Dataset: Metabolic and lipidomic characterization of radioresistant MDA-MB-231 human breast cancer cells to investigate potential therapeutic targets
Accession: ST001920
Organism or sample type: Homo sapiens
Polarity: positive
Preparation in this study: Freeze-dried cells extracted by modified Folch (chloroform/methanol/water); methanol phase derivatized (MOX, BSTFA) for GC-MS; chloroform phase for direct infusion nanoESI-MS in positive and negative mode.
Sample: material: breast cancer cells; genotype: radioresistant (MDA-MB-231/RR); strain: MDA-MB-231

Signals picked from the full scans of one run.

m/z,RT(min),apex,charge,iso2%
826.3,0.42,2.2e4,-,-
641.3,0.42,2.1e4,-,-
627.8,0.42,2.1e4,-,-
597.0,0.42,2.0e4,-,-
897.1,0.42,2.4e4,-,-
766.5,0.42,2.4e4,1,-
795.5,0.42,2.2e4,-,-
575.6,0.42,2.2e4,-,-
718.3,0.42,2.0e4,-,-
578.4,0.42,3.3e4,-,-
1034.5,0.42,3.0e4,-,-
798.1,0.42,2.6e4,-,-
1034.9,0.42,2.5e4,-,-
808.8,0.42,2.4e4,-,-
733.2,0.42,2.2e4,-,-
591.0,0.42,2.1e4,-,-
828.4,0.42,2.0e4,-,-
522.8,0.42,2.0e4,-,-
1055.7,0.42,2.0e4,1,-
586.0,0.42,3.5e4,-,-
782.6,0.42,3.4e4,-,-
720.9,0.42,2.9e4,-,-
797.9,0.42,2.6e4,-,-
576.4,0.42,2.9e4,-,-
768.4,0.42,2.7e4,-,-
790.8,0.42,2.3e4,-,-
841.4,0.42,2.0e4,-,-
721.3,0.43,3.6e4,-,-
576.7,0.43,3.4e4,-,-
773.3,0.43,2.0e4,-,-
808.6,0.43,3.8e4,-,-
703.5,0.43,2.9e4,-,-
562.8,0.43,2.7e4,-,-
565.1,0.43,2.1e4,-,-
676.1,0.43,2.1e4,-,-
985.3,0.43,3.0e4,1,-
896.7,0.43,2.7e4,-,-
626.0,0.43,2.4e4,-,-
744.4,0.43,2.3e4,1,-
1015.8,0.43,2.2e4,-,-
